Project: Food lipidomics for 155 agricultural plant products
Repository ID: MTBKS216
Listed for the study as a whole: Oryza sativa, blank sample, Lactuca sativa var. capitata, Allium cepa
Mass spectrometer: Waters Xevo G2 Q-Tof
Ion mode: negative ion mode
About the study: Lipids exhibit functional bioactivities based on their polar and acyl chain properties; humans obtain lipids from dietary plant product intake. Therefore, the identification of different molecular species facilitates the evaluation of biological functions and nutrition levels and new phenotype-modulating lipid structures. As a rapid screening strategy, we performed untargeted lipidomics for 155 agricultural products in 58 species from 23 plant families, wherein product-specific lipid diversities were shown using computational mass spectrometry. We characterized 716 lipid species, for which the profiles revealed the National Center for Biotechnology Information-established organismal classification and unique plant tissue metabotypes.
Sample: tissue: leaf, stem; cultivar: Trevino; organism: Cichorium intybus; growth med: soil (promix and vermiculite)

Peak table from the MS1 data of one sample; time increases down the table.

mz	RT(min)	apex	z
756.452	8.39	2.1e2	-
672.485	8.39	5.3e2	-
127.050	8.39	2.8e2	-
197.809	8.39	2.4e2	-
791.426	8.39	2.2e2	-
717.707	8.39	1.7e2	-
1021.805	8.40	2.2e2	-
182.835	8.40	1.5e2	-
670.453	8.40	2.4e2	-
180.839	8.41	7.4e2	-
1011.820	8.42	2.8e2	-
937.523	8.42	2.1e2	-
130.045	8.42	1.8e2	-
1013.822	8.42	1.9e2	-
670.443	8.44	4.2e2	-
939.564	8.44	2.5e2	-
322.714	8.44	2.4e2	-
694.456	8.44	6.9e2	-
937.544	8.44	3.4e2	-
188.942	8.44	2.4e2	-
148.050	8.44	1.6e2	-
187.944	8.46	1.9e2	-
694.444	8.47	4.1e2	-
757.454	8.47	2.4e2	-
136.049	8.47	1.8e2	-
793.430	8.47	2.3e2	-
739.453	8.47	2.1e2	-
101.933	8.47	1.9e2	-
124.053	8.47	3.3e2	-
951.507	8.47	1.5e2	-
734.457	8.48	3.2e2	-
756.446	8.48	2.6e2	-
144.883	8.48	2.4e2	-
755.441	8.48	1.9e2	-
144.878	8.49	3.9e2	-
106.042	8.49	3.5e2	-
670.450	8.49	2.1e2	-
791.420	8.49	1.5e2	-
320.721	8.50	3.0e2	-
324.717	8.50	1.7e2	-
144.883	8.51	4.2e2	-
758.461	8.51	1.9e2	-
121.038	8.51	2.0e2	-
123.057	8.51	1.7e2	-
187.941	8.52	2.6e2	-
134.034	8.52	2.6e2	-
148.050	8.52	1.8e2	-
136.053	8.52	3.0e2	-
696.473	8.53	6.4e2	-
756.453	8.53	3.5e2	-
699.504	8.53	2.9e2	-
142.885	8.54	3.2e2	-
697.483	8.54	5.7e2	-
691.441	8.54	5.1e2	-
136.046	8.55	1.8e2	-
673.491	8.55	3.8e2	-
320.717	8.55	2.5e2	-
195.810	8.55	2.5e2	-
123.054	8.55	2.2e2	-
197.806	8.56	2.3e2	-
756.451	8.56	2.7e2	-
829.705	8.57	5.1e2	-
123.055	8.57	2.7e2	-
146.966	8.57	1.6e2	-
142.882	8.57	2.1e2	-
545.489	8.58	3.4e2	-
698.488	8.58	2.7e2	-
124.053	8.58	1.6e2	-
692.431	8.59	3.0e2	-
829.718	8.59	5.2e2	-
670.453	8.60	4.4e2	-
139.055	8.61	2.0e2	-
793.388	8.61	1.6e2	-
673.468	8.61	3.0e2	-
830.719	8.62	3.9e2	-
106.040	8.62	1.9e2	-
187.945	8.62	1.7e2	-
699.501	8.62	1.9e2	-
134.036	8.62	1.9e2	-
756.462	8.62	1.7e2	-
951.520	8.63	1.7e2	-
753.434	8.63	1.7e2	-
673.476	8.64	3.7e2	-
937.536	8.64	3.5e2	1
485.283	8.64	2.2e2	-
767.426	8.64	1.6e2	-
123.060	8.64	2.4e2	-
697.476	8.64	6.1e2	-
197.808	8.64	3.4e2	-
120.058	8.64	2.7e2	-
144.884	8.64	2.7e2	-
136.055	8.64	2.3e2	-
697.492	8.65	4.9e2	-
769.437	8.65	1.7e2	-
729.435	8.65	1.6e2	-
669.448	8.66	5.9e2	-
937.553	8.66	2.8e2	-
793.440	8.66	1.9e2	-
106.040	8.67	2.9e2	-
197.815	8.67	1.8e2	-
